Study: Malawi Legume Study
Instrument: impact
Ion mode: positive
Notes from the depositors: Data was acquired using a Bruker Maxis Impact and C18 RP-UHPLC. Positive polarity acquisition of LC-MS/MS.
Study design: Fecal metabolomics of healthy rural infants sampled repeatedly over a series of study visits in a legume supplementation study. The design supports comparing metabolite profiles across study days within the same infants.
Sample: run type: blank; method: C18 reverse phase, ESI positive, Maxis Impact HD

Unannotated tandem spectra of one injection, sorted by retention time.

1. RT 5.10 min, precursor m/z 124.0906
strong (>30%): 124.0881
weak (<5%): 117.9587

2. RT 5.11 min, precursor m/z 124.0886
strong (>30%): 124.0859
weak (<5%): 115.9435 116.9975

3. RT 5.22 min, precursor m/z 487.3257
strong (>30%): 487.3249
medium (5-30%): 109.0571 116.0873 135.0158 153.0547 162.1085 173.1405 204.9067 218.0509 224.2675 337.1205 393.2312 393.9226 422.0263 441.0277 445.2277 467.0546 485.2059

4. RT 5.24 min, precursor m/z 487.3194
strong (>30%): 487.3261
medium (5-30%): 89.0598 99.9879 122.0484 144.1085 162.1175 163.0138 174.0250 204.9668 279.7941 280.0076 285.0696 295.1560 348.3861 401.0220 413.1823 485.1953 485.2713

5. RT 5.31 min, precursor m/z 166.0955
strong (>30%): 124.0867 166.0957
medium (5-30%): 81.0334 84.9584 102.9700 124.0606 125.0713 125.0900 125.9827 126.9790 143.9862 144.0018 148.0760 150.0625 162.0058

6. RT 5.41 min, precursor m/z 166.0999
strong (>30%): 124.0878 166.0976
medium (5-30%): 84.9595 95.0423 125.0777 143.9937
weak (<5%): 162.0036

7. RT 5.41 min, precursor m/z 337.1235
strong (>30%): 85.0997 110.9760 124.0380 143.0557 177.0173 205.0159 236.9617 256.8855 295.9188 301.0708 302.0226 325.2240

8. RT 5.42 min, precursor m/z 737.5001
strong (>30%): 737.5033
medium (5-30%): 116.0013 170.1186 184.0723 313.1894 350.0335 641.5099 677.2704 678.0228 701.6795 735.5876
weak (<5%): 175.1352 198.0457 199.0509 264.8572 398.8235 606.8440 692.9722

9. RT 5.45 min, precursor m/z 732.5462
strong (>30%): 117.0895 175.1357 184.0759 233.1728 635.9288 732.5549
medium (5-30%): 118.9611 198.9085 239.9618 291.2207 291.9197 355.2475 478.8835 483.8718 534.2912 592.8412 679.0792 689.5165

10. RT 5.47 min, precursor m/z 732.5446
strong (>30%): 175.1301 732.5433
medium (5-30%): 99.9846 117.0853 184.0728 189.1115 230.0856 243.1173 261.0352 284.0493 312.9005 405.1376 472.1765 525.4022 584.3334 629.8117 642.9941 685.9203

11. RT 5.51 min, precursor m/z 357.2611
strong (>30%): 357.2614
medium (5-30%): 105.0321 131.0929 179.0104 205.0301 211.0531 219.0432 245.0455 256.0186 301.0433 324.2688 332.3147 340.8646 341.0025 341.2645
weak (<5%): 304.9418 324.0561

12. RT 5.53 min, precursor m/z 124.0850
strong (>30%): 124.0872
medium (5-30%): 109.9567
weak (<5%): 83.0589

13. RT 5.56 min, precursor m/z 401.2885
strong (>30%): 401.2841
medium (5-30%): 91.0909 125.0246 126.0612 134.0137 195.0028 197.7906 219.0414 219.1096 233.0069 235.1150 267.0256 268.9615 331.0685 356.9471 395.9729 399.2507 399.3048

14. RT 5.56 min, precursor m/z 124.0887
strong (>30%): 124.0879
weak (<5%): 83.9724

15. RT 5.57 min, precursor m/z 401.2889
strong (>30%): 401.2913
medium (5-30%): 134.9632 158.9342 170.8766 245.9298 269.1405 307.1720 318.9863 325.2064 327.0095 338.8567 343.1248 369.0258 381.9050 382.0163 391.0146 395.8403 399.3083

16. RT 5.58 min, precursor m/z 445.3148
strong (>30%): 445.3136
medium (5-30%): 81.0699 171.1161 179.0197 209.1396 217.1967 258.9474 319.1612 332.0100 338.2805 342.1016 355.1523 366.9243 385.8618 388.2090 424.3690 443.3056 443.3576

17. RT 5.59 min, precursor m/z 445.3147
strong (>30%): 445.3137
medium (5-30%): 143.0731 198.0204 259.0419 282.9642 287.1542 349.1942 371.1606 383.0134 399.2274 406.8001 442.2007
weak (<5%): 88.0295 205.0520 279.0811 300.1316 341.0308 401.2608

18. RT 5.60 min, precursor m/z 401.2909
strong (>30%): 401.2901
medium (5-30%): 97.0279 133.9901 137.0960 144.9906 179.0140 184.0035 185.1085 196.9086 215.0218 221.0457 233.0590 307.2220 340.1088 360.0221 367.0057 377.0386 393.9426

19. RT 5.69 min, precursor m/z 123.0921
strong (>30%): 81.4699 98.5149 107.0623 123.0916

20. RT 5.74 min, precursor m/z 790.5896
strong (>30%): 184.0746 790.5925
medium (5-30%): 131.0736 168.0426 303.8610 342.2991 363.1816 367.2886 404.2462 512.1997 562.1866 682.4750 692.9240 763.9576 773.5458 787.5964 787.6632 788.6627

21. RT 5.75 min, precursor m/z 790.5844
strong (>30%): 184.0763 787.6556 790.5941
medium (5-30%): 115.0739 169.0408 178.0134 185.0808 216.0997 286.9130 324.8904 407.0824 426.2569 449.5287 481.7953 587.8386 612.3217 640.9324 768.0405

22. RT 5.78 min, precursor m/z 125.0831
strong (>30%): 84.9606 125.0851

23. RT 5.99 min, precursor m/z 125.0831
strong (>30%): 84.9584 125.0805

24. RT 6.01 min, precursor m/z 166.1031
strong (>30%): 124.0882 166.1003
medium (5-30%): 82.0642 83.0589 84.9601 107.0114 120.0563 123.0723 125.0790 125.0932 148.0893

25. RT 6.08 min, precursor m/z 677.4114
strong (>30%): 677.4185
medium (5-30%): 156.9900 184.0757 204.1222 221.9511 232.9487 235.0717 287.1267 337.0923 365.1367 485.9750 573.3633 596.9223 631.3792 631.4185 658.0402 675.4383 675.4804

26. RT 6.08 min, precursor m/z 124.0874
strong (>30%): 124.0864
weak (<5%): 84.9592

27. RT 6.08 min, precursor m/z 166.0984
strong (>30%): 124.0866 166.0996
medium (5-30%): 84.9596 120.9771 125.0712 144.0035 144.9568 151.0169 162.0128

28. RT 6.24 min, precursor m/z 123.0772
strong (>30%): 83.0573 95.0847 105.0352 113.9600

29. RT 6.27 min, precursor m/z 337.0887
strong (>30%): 101.0593 124.0886 125.0345 158.8805 161.0810 163.0759 214.0921 216.9694 235.9407 281.0403 297.0036 314.2158 335.1773 335.2114

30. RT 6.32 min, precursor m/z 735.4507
strong (>30%): 184.0722 735.4485
medium (5-30%): 83.0127 185.0755 328.8100 334.2054 397.9956 424.7903 433.5010 602.8704 631.3959 687.6418 689.4712 690.4554 721.0588 731.6002 732.6123 733.6047

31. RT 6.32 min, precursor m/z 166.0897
strong (>30%): 124.0885
medium (5-30%): 84.0431 84.9602 95.0852 107.0464 107.0622 123.0947 125.0866 148.0888 149.0891 151.0087
weak (<5%): 149.0701

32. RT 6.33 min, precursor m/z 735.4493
strong (>30%): 184.0742 735.4544
medium (5-30%): 131.0661 145.0902 375.9085 631.3925 689.4582 732.6188 733.6093 733.6470
weak (<5%): 87.0475 143.9871 264.8628 292.0990 474.2850 598.2578 615.0919 691.4558

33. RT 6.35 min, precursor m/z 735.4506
strong (>30%): 184.0755 735.4536
medium (5-30%): 87.0417 124.9940 125.9749 141.0741 184.0501 203.0508 205.1353 259.9845 315.2014 417.8243 521.0174 525.1559 603.7462 643.4328 690.4565 732.6159

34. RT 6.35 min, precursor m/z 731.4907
strong (>30%): 184.0735
medium (5-30%): 87.0435 124.9990 145.0843 147.0186 172.9438 301.0414 392.2566 428.2654 464.1502 520.8833 570.9407 631.3943 644.9835 685.7919 695.3327 713.6044 731.4893

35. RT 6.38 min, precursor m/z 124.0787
strong (>30%): 82.0628 83.0610 84.0433 99.9493 107.0583

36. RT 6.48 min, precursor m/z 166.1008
strong (>30%): 124.0870 166.0996
medium (5-30%): 82.0250 84.0431 84.9612 107.0623 121.0738 125.0725 125.0952 127.0417 137.0950 140.9751 143.9984 151.0871

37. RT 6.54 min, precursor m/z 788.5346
strong (>30%): 184.0751
medium (5-30%): 87.0428 147.0204 186.0851 261.0845 320.2169 364.9390 486.7923 549.9413 578.8297 588.7335 610.3264 691.2404 722.4032 747.4788 784.9346 786.6140 788.5441

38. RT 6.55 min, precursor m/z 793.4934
strong (>30%): 793.4915
medium (5-30%): 184.0742 688.8394 747.4877 748.5048 779.0980 784.4269 789.5475 790.3853 790.5387 790.5927
weak (<5%): 126.0506 165.1554 177.0586 186.0596 532.3223 643.8418 694.1572

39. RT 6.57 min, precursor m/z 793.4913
strong (>30%): 793.4955
medium (5-30%): 123.0789 184.0757 185.0772 186.9228 212.0991 415.2359 665.6484 670.1259 689.4474 743.4510 747.4943 789.6757 790.3768 790.5303 790.7045 790.7448 791.5923

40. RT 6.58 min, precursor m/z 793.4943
strong (>30%): 184.0762 793.5004
medium (5-30%): 124.9332 158.9634 414.9659 512.0154 569.0477 643.9931 645.0164 663.3441 709.2385 726.0752 747.4952 748.4929 790.5844 790.6778 791.5757 791.6965

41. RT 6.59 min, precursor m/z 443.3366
strong (>30%): 443.3401
medium (5-30%): 100.0780 109.1022 130.1017 185.0627 187.0844 207.0636 228.1396 242.1144 257.2308 275.0882 299.0767 327.1627 341.0162 382.3103 412.8133 441.3773

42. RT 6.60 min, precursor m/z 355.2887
strong (>30%): 355.2850
medium (5-30%): 331.3079 332.3111
weak (<5%): 85.0452 123.0796 136.0871 154.8615 168.0370 188.1855 201.1244 242.9969 258.0050 281.2428 286.9940 288.9270 331.9075 338.1341 353.2665

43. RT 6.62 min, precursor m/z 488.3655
strong (>30%): 488.3657
medium (5-30%): 87.0811 150.9774 155.0105 199.0135 209.9805 229.1178 256.0233 283.1215 313.2569 314.2802 338.1039 338.9783 355.2340 392.8025 413.2477 449.0816 470.3661

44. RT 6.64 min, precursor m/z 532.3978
strong (>30%): 233.1670 345.2072 477.0085 532.3903
medium (5-30%): 187.0428 215.1323 224.9082 259.1310 270.9864 279.0518 280.9521 290.1252 307.1205 318.0069 360.1450 413.0773 419.0061 425.2581

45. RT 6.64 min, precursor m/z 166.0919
strong (>30%): 124.0870
medium (5-30%): 93.0629 107.0626 125.0844 125.1135 138.0619 138.9546 147.0917 148.0888 161.9823

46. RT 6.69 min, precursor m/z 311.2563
strong (>30%): 311.2551
medium (5-30%): 123.0733 157.1282 159.1519 170.0551 210.1058 213.1151 219.8585 223.1178 225.1840 237.1124 267.9205 282.8912 286.9882 309.1398 309.2429

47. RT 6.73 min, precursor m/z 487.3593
strong (>30%): 487.3604
medium (5-30%): 122.0977 173.0248 299.1161 301.2577 313.2704 345.2277 383.0411
weak (<5%): 150.0913 193.0844 267.0952 294.9924 316.1334 327.0790 427.2725 430.9768 485.1203 485.2623

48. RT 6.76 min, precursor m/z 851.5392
strong (>30%): 851.5350
medium (5-30%): 87.0420 184.0818 265.1045 313.2053 415.2333 457.2893 467.8694 504.9224 521.8793 626.9008 665.7652 758.7632 806.5208 847.5854 847.6304 848.5784 849.6133

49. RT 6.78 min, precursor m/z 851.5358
strong (>30%): 851.5380
medium (5-30%): 216.9492 805.5299 847.6050 848.5967
weak (<5%): 144.0719 212.9768 225.0205 377.2747 460.2737 465.2274 536.9974 556.3154 679.4337 724.5614 738.3244 795.6490 847.7983

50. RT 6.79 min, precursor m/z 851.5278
strong (>30%): 851.5372
medium (5-30%): 218.8561 229.1655 312.0191 375.2914 402.2709 420.9427 429.2745 497.2953 532.8647 686.5474 689.4558 752.2791 805.5371 847.5833 848.5982 849.5748
weak (<5%): 423.1637

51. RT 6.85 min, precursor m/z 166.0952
strong (>30%): 124.0886 166.0965
medium (5-30%): 81.0424 84.9592 125.0930 143.9990 148.0861

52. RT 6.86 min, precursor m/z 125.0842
strong (>30%): 83.0598 125.0852
medium (5-30%): 84.0446 120.9781

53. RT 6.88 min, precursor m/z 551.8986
strong (>30%): 117.0903 157.1045 175.1340 186.1292 244.1664 369.3331 549.3381
medium (5-30%): 81.0289 97.0966 176.1356 191.1800 289.1189 347.1608 429.2814 526.0191 543.3777 545.3708 549.2893

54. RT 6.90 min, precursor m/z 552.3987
strong (>30%): 77.0583 116.0349 117.0930 118.0958 135.0932 144.9710 153.1545 157.1222 186.1253 197.1187 204.1543 255.2162 273.1797 302.2151 316.2206 360.9047 423.9685 549.2959

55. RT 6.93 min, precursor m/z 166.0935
strong (>30%): 124.0877
medium (5-30%): 84.9585 133.0363 148.0758 149.0701 149.0925

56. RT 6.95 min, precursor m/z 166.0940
strong (>30%): 124.0861
medium (5-30%): 81.0422 83.0597 102.9692 125.0767
weak (<5%): 143.9935 148.0812

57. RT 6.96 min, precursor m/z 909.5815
strong (>30%): 909.5746
medium (5-30%): 129.0568 183.0522 207.0076 228.9222 295.0180 316.0948 320.1992 395.0033 479.2122 515.3209 579.2541 644.0178 805.7983 859.0169 863.5785 906.6385 907.6004

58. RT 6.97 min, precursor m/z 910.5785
strong (>30%): 910.5818
medium (5-30%): 87.0459 139.0620 140.0780 184.0817 204.0920 283.1478 295.1000 300.2910 358.2629 582.3043 656.6550 739.1425 771.4417 804.9755 863.5648 864.5657 906.7007

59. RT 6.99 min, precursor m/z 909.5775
strong (>30%): 909.5777
medium (5-30%): 81.0316 83.0836 87.0448 120.9632 128.9532 140.0615 157.1244 172.0251 186.0773 226.1140 244.0898 329.8578 528.9290 802.8992 863.5660 905.6246 906.6519

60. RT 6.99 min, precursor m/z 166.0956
strong (>30%): 124.0876 166.0986
medium (5-30%): 84.9591 107.0584 125.0799 125.9864
weak (<5%): 84.0448 121.0221 124.0602 138.1094 149.0608

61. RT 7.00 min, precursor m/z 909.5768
strong (>30%): 905.6234 909.5765
medium (5-30%): 80.9458 87.0441 163.0398 317.0616 366.1537 377.2042 379.1183 435.2892 669.6341 783.6434 805.5328 828.4137 837.8642 864.5958 877.9973 906.6295

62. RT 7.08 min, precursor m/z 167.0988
strong (>30%): 124.0866
medium (5-30%): 80.0479 84.9579 125.0689 125.0852 149.0702 150.0660 151.0110 151.0960

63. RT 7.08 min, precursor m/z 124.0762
strong (>30%): 82.9274 83.0558

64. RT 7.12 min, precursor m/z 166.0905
strong (>30%): 124.0881
medium (5-30%): 84.0496 84.9634 107.0609 125.0654 125.0877 147.8609 148.0878 149.0583 149.0882 151.0152

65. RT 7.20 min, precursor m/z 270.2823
strong (>30%): 270.2815
medium (5-30%): 128.1095 128.9357 131.0854 141.1309 144.0882 144.9077 144.9979 151.1112 212.0340 229.2228 230.1427 233.0004

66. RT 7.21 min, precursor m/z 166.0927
strong (>30%): 124.0863
medium (5-30%): 125.0966 126.0924 131.0541 148.0874 163.0844
weak (<5%): 84.0431 107.0577 126.0733

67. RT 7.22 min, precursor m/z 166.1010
strong (>30%): 124.0876 166.0986
medium (5-30%): 83.0589 84.0432 102.9719 125.0881 148.0871 149.0916
weak (<5%): 107.0444 119.9399 125.0666 125.1095 150.0618

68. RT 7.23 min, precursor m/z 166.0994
strong (>30%): 124.0874 166.1001
medium (5-30%): 107.0643 125.0725 150.1009 151.0442 164.1140
weak (<5%): 84.9597

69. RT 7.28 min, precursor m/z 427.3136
strong (>30%): 427.3080
medium (5-30%): 145.0072 146.1063 157.0878 158.9616 231.2129 289.0074 301.1355 373.2151 375.1767 382.2918 410.0456 425.1986 425.3181
weak (<5%): 226.0361 311.2935

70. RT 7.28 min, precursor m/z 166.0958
strong (>30%): 124.0879 166.0984
medium (5-30%): 80.9476 82.9448 83.0639 125.0624 125.0791 138.1051
weak (<5%): 84.0444 123.0798 148.0842

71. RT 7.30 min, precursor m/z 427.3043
strong (>30%): 427.3040
medium (5-30%): 85.0284 117.0895 154.1329 202.8996 220.9354 226.9644 245.0154 251.2552 277.1793 313.9067 385.1041 425.3198
weak (<5%): 123.1148 166.0443 282.1335 412.3584 425.2787

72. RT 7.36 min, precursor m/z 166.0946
strong (>30%): 124.0867
medium (5-30%): 83.0599 107.0568 108.9986 125.0552 125.0851 133.0304 138.0941 148.0911

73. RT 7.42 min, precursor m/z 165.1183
strong (>30%): 124.0880
medium (5-30%): 80.9489 83.0647 84.0442 108.0129 119.9986 123.0740 124.0560 125.0805 136.0793 148.0891 149.0679

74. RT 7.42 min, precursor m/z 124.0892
strong (>30%): 124.0881
weak (<5%): 82.0623 83.0606 92.8812 97.0740 107.0596
